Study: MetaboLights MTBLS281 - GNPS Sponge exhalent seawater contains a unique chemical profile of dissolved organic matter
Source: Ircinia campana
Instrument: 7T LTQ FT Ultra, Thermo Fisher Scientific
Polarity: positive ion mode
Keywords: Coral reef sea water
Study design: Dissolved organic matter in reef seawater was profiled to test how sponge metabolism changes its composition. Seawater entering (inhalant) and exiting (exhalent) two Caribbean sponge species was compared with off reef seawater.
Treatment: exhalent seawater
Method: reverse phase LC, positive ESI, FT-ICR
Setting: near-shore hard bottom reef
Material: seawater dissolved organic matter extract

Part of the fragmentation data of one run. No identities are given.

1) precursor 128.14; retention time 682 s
{99.9780, 100}; {85.9951, 43}; {83.0639, 31}; {109.8779, 27}; {110.9874, 11}; {87.0654, 8}; {58.9792, 4}

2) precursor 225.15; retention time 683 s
{206.9873, 100}; {189.1420, 13}; {197.0984, 12}; {179.0297, 10}; {208.1148, 7}; {165.0453, 6}; {183.0915, 6}; {130.0872, 5}; {149.0099, 4}; {167.0744, 4}; {150.9445, 4}

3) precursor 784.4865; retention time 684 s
{767.2115, 100}; {766.1435, 61}; {748.2375, 12}; {749.2244, 11}; {757.0629, 5}; {772.4540, 5}; {740.2581, 5}

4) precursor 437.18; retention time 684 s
{419.1762, 100}; {418.3282, 48}; {420.1751, 24}; {393.1851, 20}; {391.1239, 18}; {401.0547, 17}; {377.1369, 7}; {409.1743, 7}; {372.9387, 7}; {392.1060, 7}; {349.2190, 6}; {354.9989, 5}; {405.1432, 5}; {406.2156, 5}; {254.0861, 5}; {428.2714, 5}; {376.2216, 5}; {357.0886, 5}

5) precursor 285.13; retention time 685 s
{266.9686, 100}; {241.2405, 17}; {249.0513, 15}; {239.1220, 9}; {197.1131, 6}; {257.1092, 6}; {266.2615, 6}; {268.0450, 5}; {213.1148, 5}; {240.0959, 4}

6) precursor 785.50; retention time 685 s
{768.1884, 100}; {767.1264, 95}; {741.1578, 30}; {748.9337, 11}; {739.0721, 8}; {723.2086, 7}; {753.2059, 6}; {750.0723, 6}

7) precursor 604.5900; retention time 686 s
{586.1663, 100}; {587.1657, 72}; {568.6938, 34}; {561.2957, 15}; {558.3182, 10}; {560.2888, 8}; {557.7605, 8}; {542.3457, 8}; {567.8251, 6}; {559.3134, 6}; {477.3166, 6}; {524.2549, 5}; {587.9592, 5}; {573.2598, 5}; {571.9749, 5}; {585.4677, 5}; {595.5692, 4}; {581.7300, 4}; {569.3364, 4}; {562.7798, 4}

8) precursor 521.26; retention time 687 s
{503.1137, 100}; {504.0192, 25}; {389.1875, 15}; {459.2662, 15}; {477.1775, 14}; {345.1931, 13}; {485.1860, 10}; {475.2649, 9}; {457.1570, 8}; {476.1920, 8}; {460.2306, 8}; {502.3100, 8}; {486.1319, 7}; {433.0811, 7}; {493.1621, 6}; {478.2545, 6}; {467.0480, 5}; {471.0967, 5}

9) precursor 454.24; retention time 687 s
{436.2186, 100}; {437.2225, 20}; {224.0808, 19}; {418.1122, 11}; {435.3384, 8}; {419.0513, 7}; {409.1749, 5}; {410.1700, 5}; {408.2034, 5}

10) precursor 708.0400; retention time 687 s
{690.2206, 100}; {689.0352, 72}; {672.1055, 15}; {663.2672, 15}; {675.2295, 14}; {646.0464, 14}; {628.2071, 12}; {689.6811, 11}; {673.1201, 9}; {663.9337, 8}; {671.2858, 7}; {698.3900, 7}; {664.5004, 7}; {471.2119, 6}; {676.1388, 6}; {692.5506, 5}; {645.3814, 5}; {621.1426, 5}; {654.2491, 5}; {680.0777, 5}; {647.3864, 5}; {691.5576, 4}

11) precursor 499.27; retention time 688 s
{481.1414, 100}; {349.1115, 38}; {482.2075, 33}; {305.0726, 16}; {239.0744, 13}; {453.0321, 11}; {455.1813, 10}; {462.9462, 10}; {195.0211, 8}; {456.1016, 6}; {464.4340, 6}; {435.1330, 5}; {445.1073, 5}; {467.0327, 5}; {490.7586, 5}; {471.2156, 4}; {480.5363, 4}; {477.0930, 4}

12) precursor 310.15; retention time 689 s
{268.0547, 100}; {292.0677, 31}; {134.8970, 21}; {291.1743, 8}; {265.0871, 4}

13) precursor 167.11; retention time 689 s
{148.9943, 100}; {106.9763, 22}; {125.0253, 16}; {120.9651, 10}; {139.0327, 4}

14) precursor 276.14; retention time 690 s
{258.1256, 100}; {234.0478, 27}; {230.1559, 19}; {259.0833, 12}; {232.2165, 11}; {248.1937, 7}; {216.1301, 7}; {233.1419, 6}

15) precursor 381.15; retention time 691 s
{363.1236, 100}; {364.0880, 14}; {345.2599, 12}; {335.0745, 10}; {337.1135, 8}; {307.1759, 5}; {362.2279, 5}; {317.1325, 5}; {349.1948, 4}

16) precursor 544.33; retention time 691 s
{526.1226, 100}; {527.0854, 38}; {508.9100, 27}; {500.2075, 21}; {508.0675, 17}; {499.0260, 17}; {512.1085, 10}; {483.3236, 8}; {498.2086, 8}; {482.3275, 7}; {512.9580, 7}; {535.3252, 6}; {349.2611, 5}; {501.4189, 5}; {534.6501, 5}; {491.0760, 5}; {525.1995, 5}; {195.1291, 4}; {439.1994, 4}; {500.8951, 4}

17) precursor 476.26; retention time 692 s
{458.2152, 100}; {336.1459, 70}; {459.0902, 51}; {292.2270, 28}; {440.2626, 25}; {457.1642, 22}; {432.1339, 20}; {430.1116, 20}; {274.0728, 15}; {318.1265, 14}; {290.2231, 12}; {262.2025, 12}; {246.0775, 12}; {337.2448, 12}; {232.1377, 11}; {416.1456, 10}; {308.1828, 10}; {441.0929, 9}; {412.2517, 8}; {293.2012, 8}; {414.2506, 8}; {431.3413, 8}

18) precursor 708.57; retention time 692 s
{690.1548, 100}; {691.2896, 51}; {664.2939, 32}; {672.0673, 25}; {676.1652, 25}; {672.9838, 19}; {689.4240, 19}; {646.1672, 13}; {662.1926, 10}; {699.3206, 10}; {678.2056, 10}; {665.1566, 9}; {628.2148, 9}; {696.4936, 7}; {508.0707, 7}; {626.2797, 7}; {648.1268, 6}; {371.1895, 6}; {686.7327, 5}; {580.0270, 5}; {567.2383, 5}; {655.0322, 5}

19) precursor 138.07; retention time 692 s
{119.9887, 100}; {96.9360, 58}; {110.0394, 51}; {120.9810, 35}; {81.9325, 28}; {94.9837, 16}; {83.0588, 14}; {123.0762, 11}; {55.9730, 4}

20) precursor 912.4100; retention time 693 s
{894.2252, 100}; {895.1741, 34}; {876.5203, 23}; {893.2987, 20}; {832.1363, 13}; {850.0596, 12}; {868.1787, 11}; {866.3661, 9}; {903.3931, 9}; {881.8625, 8}; {437.2237, 8}; {879.8043, 7}; {825.6307, 7}; {770.2553, 7}; {806.2398, 7}; {588.4025, 7}; {838.4240, 7}; {374.2258, 6}; {844.2805, 6}; {814.0507, 6}; {800.7202, 6}; {482.3150, 6}

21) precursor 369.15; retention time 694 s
{351.0717, 100}; {350.2108, 27}; {333.1128, 22}; {352.1482, 21}; {323.1134, 9}; {325.2659, 8}; {305.0209, 7}; {334.1111, 5}; {326.2250, 5}; {324.3381, 4}; {327.1086, 4}

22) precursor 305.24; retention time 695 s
{200.1175, 100}; {287.0677, 67}; {131.9972, 58}; {258.9944, 14}; {288.1945, 10}; {245.0128, 5}; {269.0360, 5}; {261.0784, 5}; {277.0922, 4}; {260.1546, 4}

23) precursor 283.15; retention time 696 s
{265.0154, 100}; {266.0474, 18}; {247.0823, 17}; {237.1229, 13}; {255.0023, 12}; {239.0703, 12}; {134.0175, 6}; {241.0956, 6}; {223.0605, 5}; {211.2377, 5}; {250.9621, 5}; {264.1348, 5}; {238.1671, 5}; {253.0807, 5}; {195.1252, 4}; {198.9977, 4}; {204.9655, 4}

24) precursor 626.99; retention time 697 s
{609.1703, 100}; {608.2007, 80}; {591.1890, 19}; {582.1083, 18}; {617.3069, 16}; {583.1559, 15}; {581.1410, 9}; {590.0957, 8}; {610.2850, 8}; {555.5432, 8}; {618.0336, 7}; {591.9776, 7}; {564.1477, 6}; {585.1759, 6}; {590.6152, 6}; {580.0114, 6}; {573.2289, 5}; {595.6191, 5}; {565.2246, 5}; {554.0895, 5}; {545.0938, 5}; {457.2595, 4}

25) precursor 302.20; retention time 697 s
{284.0677, 100}; {285.0496, 32}; {257.0051, 17}; {266.9987, 15}; {258.1273, 14}; {256.0378, 9}; {239.1336, 7}; {274.0596, 6}; {260.0934, 5}; {242.1313, 5}; {270.1531, 4}

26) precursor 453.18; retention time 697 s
{435.0600, 100}; {434.1865, 42}; {436.0787, 34}; {417.0137, 20}; {407.0674, 17}; {409.1627, 11}; {389.0387, 9}; {408.2814, 9}; {443.7420, 8}; {390.2503, 7}; {391.1003, 7}; {365.2743, 7}; {392.0671, 6}; {425.0778, 6}; {309.0742, 6}; {410.2702, 6}; {406.2276, 6}; {418.1931, 5}; {421.2500, 5}; {420.0833, 5}; {393.1287, 4}; {437.1726, 4}

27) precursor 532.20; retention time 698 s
{514.1710, 100}; {515.0931, 43}; {496.9483, 25}; {513.2958, 25}; {496.1506, 20}; {488.2041, 19}; {523.1616, 12}; {469.0986, 8}; {486.2220, 8}; {470.0465, 8}; {500.1428, 8}; {487.0533, 7}; {489.1639, 6}; {452.0808, 6}; {478.9890, 5}

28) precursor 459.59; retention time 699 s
{441.2050, 100}; {442.1294, 72}; {423.0992, 22}; {416.0296, 17}; {423.9994, 16}; {449.9792, 15}; {413.0771, 14}; {440.7047, 14}; {414.1889, 11}; {427.1400, 10}; {414.9967, 10}; {443.1025, 9}; {385.0338, 8}; {313.1961, 7}; {396.9919, 7}; {431.1902, 6}; {405.1569, 6}; {417.2113, 6}; {428.0545, 5}; {399.0951, 5}; {386.9831, 5}; {398.3051, 5}

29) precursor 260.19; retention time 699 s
{156.0185, 100}; {242.0393, 98}; {218.0952, 45}; {243.1188, 34}; {200.1976, 19}; {214.0466, 17}; {216.0529, 11}; {232.0755, 10}; {204.0989, 8}; {224.1614, 6}; {215.1603, 6}; {228.0755, 6}; {191.1444, 5}; {233.0278, 5}; {219.0441, 4}; {225.1824, 4}; {217.0820, 4}

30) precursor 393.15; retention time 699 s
{374.9915, 100}; {357.1299, 20}; {349.1845, 17}; {347.1107, 16}; {375.9661, 14}; {331.2159, 11}; {313.1588, 7}; {350.1909, 7}; {365.1198, 5}; {329.1016, 5}

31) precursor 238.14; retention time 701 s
{220.0871, 100}; {210.1354, 11}; {194.1107, 10}; {220.9957, 10}; {192.0226, 8}; {196.0685, 5}; {206.1340, 5}; {178.0289, 5}; {180.0993, 5}; {201.9828, 4}

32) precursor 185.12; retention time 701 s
{167.0115, 100}; {139.0382, 12}; {157.0480, 11}; {135.1723, 11}; {125.0785, 10}; {149.0368, 8}; {141.0244, 7}; {107.0087, 6}; {142.9606, 5}; {140.1019, 5}; {123.0801, 5}; {129.0648, 4}

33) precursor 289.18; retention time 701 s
{271.0751, 100}; {201.0064, 18}; {253.0985, 16}; {272.1115, 11}; {243.0232, 9}; {244.9844, 7}; {260.9759, 6}; {203.1806, 5}; {244.1432, 5}; {149.0573, 4}; {228.9686, 4}

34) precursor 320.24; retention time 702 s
{302.0865, 100}; {216.1629, 82}; {278.1148, 55}; {260.0997, 50}; {156.0824, 39}; {302.9803, 16}; {274.0197, 14}; {276.0171, 13}; {174.0546, 13}; {218.1264, 12}; {158.0931, 7}; {292.2424, 7}; {275.0976, 6}; {257.0027, 5}; {284.1348, 5}; {276.9729, 5}; {288.1387, 4}; {293.1743, 4}; {241.0092, 4}

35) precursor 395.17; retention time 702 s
{377.0842, 100}; {349.2033, 18}; {351.1967, 15}; {359.0871, 13}; {378.1063, 10}; {333.2690, 8}; {223.1660, 7}; {367.2081, 5}; {331.1332, 5}; {360.1459, 5}; {350.0648, 4}

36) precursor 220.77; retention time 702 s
{202.9980, 100}; {201.9927, 65}; {175.0440, 23}; {178.0165, 23}; {178.9958, 19}; {160.9257, 16}; {193.0025, 14}; {176.9740, 14}; {192.0772, 13}; {204.1197, 9}; {174.0457, 7}; {176.1077, 6}; {162.0400, 6}; {190.1818, 6}; {164.9602, 5}; {199.8097, 5}; {160.1175, 5}; {191.0861, 4}; {206.2336, 4}

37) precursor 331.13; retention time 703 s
{313.0493, 100}; {285.0404, 14}; {303.1209, 13}; {268.0355, 12}; {267.0713, 11}; {295.1468, 7}; {275.0254, 7}; {314.2211, 6}; {270.9058, 5}; {287.1866, 4}; {257.0057, 4}

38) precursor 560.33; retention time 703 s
{543.1196, 100}; {542.1325, 48}; {525.0034, 10}; {393.1394, 10}; {516.2416, 5}; {305.2292, 5}; {498.1977, 5}; {499.1424, 4}; {524.1266, 4}

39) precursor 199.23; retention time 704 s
{129.0116, 100}; {128.0030, 61}; {180.9610, 19}; {131.0772, 8}; {130.1164, 6}; {171.0181, 5}; {157.8882, 5}

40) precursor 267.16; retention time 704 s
{249.0597, 100}; {209.0990, 41}; {230.9868, 13}; {197.0582, 11}; {250.0390, 6}; {221.0777, 6}; {239.0625, 5}

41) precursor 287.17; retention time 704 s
{269.0910, 100}; {251.1910, 32}; {241.0138, 13}; {243.0530, 8}; {270.1285, 8}; {259.1316, 5}; {225.1570, 5}; {268.1738, 4}

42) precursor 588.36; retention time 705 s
{570.2013, 100}; {543.1588, 44}; {349.1276, 32}; {571.1334, 32}; {393.2136, 24}; {552.1384, 19}; {544.2518, 14}; {239.1722, 13}; {545.2352, 11}; {552.9529, 10}; {437.2892, 10}; {261.0552, 9}; {500.1764, 8}; {578.7332, 7}; {283.2158, 7}; {556.2043, 6}; {305.0581, 5}; {526.3875, 5}; {527.1951, 5}; {569.3979, 5}; {559.1367, 5}; {542.1737, 4}

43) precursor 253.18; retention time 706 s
{235.0685, 100}; {217.0272, 19}; {207.0842, 14}; {193.0053, 7}; {225.1844, 6}; {235.9192, 6}; {125.0947, 5}; {196.9821, 5}; {209.1939, 5}; {211.1893, 4}

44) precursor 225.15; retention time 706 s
{206.9888, 100}; {189.0200, 14}; {165.0299, 13}; {179.0462, 13}; {167.0935, 7}; {130.0597, 7}; {197.0286, 5}; {208.1470, 5}; {136.9938, 5}; {183.1452, 4}

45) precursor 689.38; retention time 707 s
{671.1997, 100}; {672.1140, 35}; {670.5682, 25}; {645.1883, 20}; {653.3625, 19}; {657.1855, 17}; {643.2118, 7}; {649.4082, 7}; {646.0469, 6}; {679.7479, 6}; {589.3413, 6}; {654.1611, 6}; {556.1323, 6}; {601.3297, 6}; {652.7709, 6}; {584.3684, 6}; {626.3516, 6}; {561.0952, 5}; {612.2657, 5}; {477.2346, 5}; {627.2807, 5}; {673.0632, 4}

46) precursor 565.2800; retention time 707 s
{547.1526, 100}; {546.2460, 42}; {548.1746, 39}; {389.3220, 33}; {529.1000, 26}; {521.1624, 20}; {518.9444, 16}; {503.1952, 13}; {345.1481, 11}; {520.2881, 10}; {433.2318, 10}; {477.2496, 9}; {502.0862, 8}; {555.6083, 7}; {478.4015, 7}; {530.0807, 7}; {501.3109, 7}; {522.1340, 7}; {556.4470, 6}; {504.2967, 6}; {243.2190, 5}; {469.1908, 5}

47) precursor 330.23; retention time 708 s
{312.0801, 100}; {267.0980, 70}; {313.0188, 43}; {284.0820, 32}; {286.0938, 19}; {285.0736, 19}; {294.9559, 15}; {294.0472, 10}; {286.9927, 6}; {302.1218, 6}; {298.1354, 5}; {198.1653, 5}; {300.1375, 5}; {270.1667, 4}; {248.2794, 4}; {257.1055, 4}

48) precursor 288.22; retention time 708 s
{270.1175, 100}; {224.9796, 27}; {271.0930, 26}; {253.0035, 16}; {252.2161, 16}; {142.9728, 8}; {243.0278, 7}; {242.1251, 7}; {228.9914, 6}; {244.0861, 6}; {235.0326, 6}; {228.0526, 5}; {261.0111, 5}; {247.0989, 5}

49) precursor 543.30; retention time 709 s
{525.1022, 100}; {526.0952, 54}; {507.1949, 29}; {349.2407, 28}; {534.3047, 17}; {524.3599, 14}; {497.1748, 13}; {508.2405, 13}; {499.2666, 13}; {500.4470, 9}; {239.1802, 9}; {463.3446, 9}; {455.1267, 8}; {512.3610, 8}; {498.1740, 8}; {416.1767, 7}; {482.1879, 5}; {480.0993, 5}; {527.1564, 5}; {516.1890, 5}; {496.2927, 5}; {521.5953, 5}

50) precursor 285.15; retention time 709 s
{267.0323, 100}; {197.0959, 18}; {249.0763, 15}; {268.1269, 14}; {239.0195, 13}; {241.0218, 13}; {257.0225, 9}; {240.1960, 6}; {253.0533, 6}; {242.0978, 5}; {242.9972, 5}; {222.9234, 5}; {225.0036, 5}; {221.2338, 4}

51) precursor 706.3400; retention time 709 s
{687.9894, 100}; {688.8677, 28}; {670.3917, 19}; {662.0522, 18}; {645.0640, 16}; {653.0627, 10}; {368.2254, 8}; {502.3748, 8}; {642.5540, 7}; {646.5265, 7}; {644.1265, 7}; {616.1301, 6}; {673.1202, 6}; {562.4470, 6}; {678.3851, 6}; {675.3661, 6}; {551.1827, 6}; {693.0276, 6}; {673.9824, 6}; {585.4861, 5}; {634.2147, 5}; {598.3138, 5}

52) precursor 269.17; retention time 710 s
{251.0378, 100}; {241.1698, 21}; {252.0953, 17}; {233.1302, 13}; {223.0811, 12}; {225.0313, 11}; {208.9852, 10}; {227.0708, 8}; {224.0523, 8}; {141.0793, 8}; {195.1368, 6}; {236.9251, 5}; {260.1090, 5}; {181.0730, 5}

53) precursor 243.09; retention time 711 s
{171.9863, 100}; {199.9884, 80}; {198.0506, 75}; {225.0307, 51}; {226.0967, 38}; {197.1054, 15}; {210.9612, 14}; {215.9902, 11}; {215.0186, 9}; {207.0456, 8}; {201.0781, 6}; {199.0844, 6}; {183.0350, 6}

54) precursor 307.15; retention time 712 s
{289.0341, 100}; {261.2086, 16}; {288.1249, 14}; {289.9505, 13}; {271.0078, 9}; {247.0412, 8}; {279.0534, 7}; {260.2366, 5}; {275.0800, 5}; {253.2368, 4}; {246.0847, 4}

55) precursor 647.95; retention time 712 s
{629.2246, 100}; {630.1728, 75}; {604.3038, 15}; {612.0634, 14}; {603.1917, 14}; {611.0573, 13}; {586.1487, 13}; {567.0695, 12}; {628.3529, 9}; {601.0422, 8}; {602.2859, 7}; {621.7952, 7}; {638.3201, 7}; {568.2401, 6}; {573.0927, 5}; {617.1729, 5}; {438.2501, 5}; {497.2948, 5}; {378.1959, 4}

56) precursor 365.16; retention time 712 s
{347.0416, 100}; {319.0366, 21}; {348.1267, 16}; {346.1994, 15}; {329.1831, 11}; {300.9135, 8}; {333.1389, 6}; {321.2121, 6}; {337.0937, 6}; {320.2245, 6}; {305.0972, 5}; {307.0804, 5}; {260.1584, 5}

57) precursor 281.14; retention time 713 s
{263.0664, 100}; {245.0646, 21}; {235.1266, 16}; {263.8976, 10}; {237.0759, 9}; {253.1152, 9}; {221.0867, 6}; {174.9961, 5}; {236.0912, 5}; {217.2162, 5}

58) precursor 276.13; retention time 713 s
{258.0135, 100}; {230.0267, 26}; {259.0575, 19}; {248.0905, 17}; {232.1412, 14}; {239.9667, 8}; {234.1549, 6}; {216.0105, 5}; {244.0369, 5}; {220.1821, 5}; {230.9549, 5}; {214.0984, 5}; {212.0886, 4}

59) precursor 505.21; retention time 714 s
{487.1027, 100}; {247.0692, 46}; {259.1012, 38}; {488.1445, 22}; {229.1397, 20}; {469.0664, 13}; {461.1525, 12}; {486.2356, 10}; {459.0597, 10}; {473.1494, 7}; {443.2649, 6}; {425.0069, 5}; {460.1586, 4}; {477.2920, 4}; {495.1505, 4}

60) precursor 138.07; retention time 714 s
{96.0143, 100}; {120.0153, 88}; {110.0750, 71}; {96.9098, 65}; {93.9851, 13}; {82.1147, 4}

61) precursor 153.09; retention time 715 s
{92.9669, 100}; {110.9149, 80}; {124.9205, 58}; {135.1100, 27}; {107.0155, 18}; {94.9384, 5}; {97.0451, 5}

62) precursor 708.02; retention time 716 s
{690.1830, 100}; {689.2393, 99}; {664.3048, 31}; {671.0199, 24}; {646.2986, 17}; {663.2290, 14}; {672.0010, 12}; {645.4216, 11}; {672.5042, 10}; {675.5469, 9}; {673.2780, 9}; {662.0874, 9}; {691.2552, 8}; {636.1356, 8}; {647.1058, 8}; {676.4651, 7}; {608.9271, 7}; {533.3868, 6}; {627.4936, 6}; {662.6193, 6}; {678.2612, 6}; {653.3035, 6}

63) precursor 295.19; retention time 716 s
{277.0372, 100}; {259.1170, 28}; {278.0243, 13}; {248.9951, 10}; {241.0641, 10}; {216.9872, 8}; {251.0324, 6}; {250.0630, 5}; {234.9760, 5}; {276.1403, 4}; {231.0951, 4}; {237.0861, 4}
